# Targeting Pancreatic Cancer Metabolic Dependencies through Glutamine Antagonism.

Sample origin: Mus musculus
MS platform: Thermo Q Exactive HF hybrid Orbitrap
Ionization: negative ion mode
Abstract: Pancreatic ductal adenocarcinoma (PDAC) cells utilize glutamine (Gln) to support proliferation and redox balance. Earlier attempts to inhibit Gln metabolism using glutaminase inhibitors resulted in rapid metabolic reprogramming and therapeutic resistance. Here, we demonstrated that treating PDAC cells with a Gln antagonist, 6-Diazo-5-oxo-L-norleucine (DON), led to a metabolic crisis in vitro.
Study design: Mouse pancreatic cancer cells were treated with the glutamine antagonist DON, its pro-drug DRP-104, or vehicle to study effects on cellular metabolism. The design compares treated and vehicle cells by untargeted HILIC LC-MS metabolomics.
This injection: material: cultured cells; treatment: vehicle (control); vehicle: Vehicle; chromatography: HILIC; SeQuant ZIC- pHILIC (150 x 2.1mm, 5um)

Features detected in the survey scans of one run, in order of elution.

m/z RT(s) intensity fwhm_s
78.082 520 2.8e4 9
121.984 520 2.8e4 6
78.070 520 2.5e4 5
170.020 522 1.2e5 74
128.036 522 9.4e4 9
293.113 522 8.2e4 22
111.008 522 3.3e4 13
94.996 523 1.0e5 17
166.092 523 8.0e4 31
185.092 523 5.1e4 19
151.059 523 4.5e4 16
174.954 523 3.6e4 9
171.106 523 3.3e4 16
157.050 524 3.6e4 34
172.023 524 3.3e4 14
196.866 525 1.1e5 155
121.962 525 2.6e4 5
91.038 527 2.6e4 11
140.070 528 1.4e5 56
310.035 528 4.8e4 26
111.007 528 4.6e4 109
172.916 528 3.1e4 30
78.071 528 2.6e4 21
127.982 529 1.2e5 20
166.014 529 7.9e4 20
279.098 529 6.7e4 22
121.985 529 4.1e4 21
76.957 529 2.6e4 18
94.962 530 1.0e5 22
233.077 530 2.7e4 35
784.147 532 4.7e4 22
157.050 533 3.7e4 27
122.006 533 2.9e4 12
76.981 533 2.7e4 34
143.045 533 2.6e4 15
187.097 535 1.6e5 21
255.109 535 6.0e4 33
215.103 535 3.6e4 20
121.962 535 3.0e4 22
172.998 535 2.9e4 28
78.081 535 2.8e4 8
78.059 535 2.7e4 17
165.978 535 2.5e4 12
265.147 536 5.3e4 140
152.995 536 4.2e4 16
121.985 536 3.5e4 12
339.097 536 3.0e4 74
377.141 536 2.8e4 88
258.181 536 2.7e4 28
201.076 536 2.5e4 94
94.996 537 9.7e4 13
122.109 537 5.7e4 8
82.953 537 3.5e4 143
121.963 537 3.0e4 8
173.045 537 2.8e4 32
122.008 537 2.7e4 10
78.059 537 2.7e4 11
121.081 540 3.4e4 16
78.071 540 2.8e4 13
227.905 541 4.7e4 37
78.082 541 2.6e4 8
215.091 541 2.5e4 95
225.908 542 6.9e4 34
260.088 542 2.7e4 19
78.070 542 2.7e4 8
116.047 544 8.5e4 13
122.059 544 6.6e4 13
89.041 544 6.3e4 24
281.997 544 6.0e4 7
282.169 544 5.2e4 12
78.082 544 2.9e4 5
94.996 545 9.1e4 5
121.985 545 4.5e4 5
225.098 545 3.7e4 19
78.059 545 3.0e4 9
122.008 545 3.0e4 5
304.065 546 1.7e5 17
78.084 548 2.8e4 8
565.174 549 4.9e4 13
493.170 549 4.7e4 21
367.117 549 4.6e4 47
216.942 549 4.5e4 17
152.001 549 3.8e4 15
121.964 549 3.1e4 12
135.044 549 2.8e4 20
78.071 549 2.7e4 12
281.999 551 6.1e4 11
374.167 551 3.7e4 19
344.058 551 3.5e4 20
152.002 551 3.3e4 15
78.060 551 2.9e4 11
283.080 551 2.7e4 17
78.071 551 2.5e4 10
179.034 552 9.7e4 17
127.983 552 9.2e4 19
94.996 552 4.5e4 7
185.081 552 3.9e4 135
362.102 552 3.5e4 13
172.916 552 3.2e4 18
132.029 552 3.1e4 20
179.055 552 2.8e4 51
76.957 552 2.7e4 19
94.963 553 1.0e5 21
166.015 553 7.2e4 12
114.033 553 5.1e4 6
120.045 553 4.0e4 8
121.986 553 3.9e4 17
91.005 553 3.5e4 19
172.999 555 3.0e4 7
259.129 556 9.7e4 32
121.965 556 2.9e4 9
155.946 556 2.6e4 36
89.041 557 4.5e4 10
78.083 557 3.1e4 6
195.999 558 5.8e4 129
122.010 558 3.1e4 24
94.996 560 1.1e5 17
166.092 560 7.2e4 21
111.007 560 3.8e4 86
172.998 560 3.4e4 18
145.061 561 1.2e5 16
173.957 561 8.1e4 73
78.084 561 2.8e4 6
121.987 562 4.2e4 29
157.049 562 3.2e4 79
78.060 562 2.8e4 19
78.072 562 2.5e4 14
140.070 563 1.2e5 50
149.045 566 3.0e4 18
151.060 568 1.3e5 12
121.986 568 3.8e4 7
392.167 569 5.0e4 30
121.964 569 2.7e4 7
172.061 569 2.5e4 18
78.072 569 2.5e4 14
190.140 570 8.0e4 5
180.109 570 7.6e4 5
228.098 570 4.2e4 16
189.090 571 1.7e5 15
401.180 571 1.4e5 15
383.121 571 8.5e4 13
202.083 571 4.2e4 15
198.979 571 3.8e4 18
122.011 571 3.0e4 5
259.004 571 2.5e4 16
216.098 573 1.4e5 14
391.153 573 1.2e5 16
163.039 573 3.1e4 13
415.130 573 2.6e4 14
161.056 574 5.9e4 18
252.067 574 3.7e4 21
91.006 574 3.1e4 27
121.965 574 3.1e4 26
341.092 574 2.6e4 18
190.072 575 1.1e5 14
131.045 575 5.0e4 22
242.040 575 3.6e4 20
78.082 575 3.2e4 5
190.141 577 7.7e4 10
180.110 577 6.8e4 6
91.036 577 3.8e4 39
422.177 578 1.1e5 21
411.183 578 5.1e4 14
122.010 578 2.9e4 10
160.061 578 2.6e4 9
190.044 579 5.3e4 15
180.021 579 4.5e4 8
401.155 579 4.2e4 14
157.123 579 3.3e4 90
121.966 579 2.8e4 7
121.987 580 4.5e4 8
78.084 580 3.1e4 13
78.072 580 3.0e4 9
194.868 582 1.2e5 146
94.996 582 1.1e5 15
89.041 582 5.8e4 30
179.055 582 3.3e4 35
205.832 583 1.1e5 60
78.966 583 3.5e4 113
203.091 583 3.3e4 16
122.008 583 2.8e4 17
128.035 584 9.6e4 28
121.986 584 3.9e4 5
78.083 584 2.9e4 5
94.962 585 1.1e5 13
127.982 585 1.0e5 11
166.014 585 6.6e4 13
349.099 585 5.5e4 14
256.058 585 5.3e4 15
135.000 587 4.3e4 8
283.077 588 1.3e5 14
241.093 588 1.1e5 19
287.051 589 1.7e5 16
94.996 589 1.1e5 9
203.834 589 9.1e4 58
122.008 589 3.0e4 14
91.037 589 2.8e4 10
111.019 590 1.5e5 16
245.113 590 1.4e5 34
127.983 590 1.0e5 9
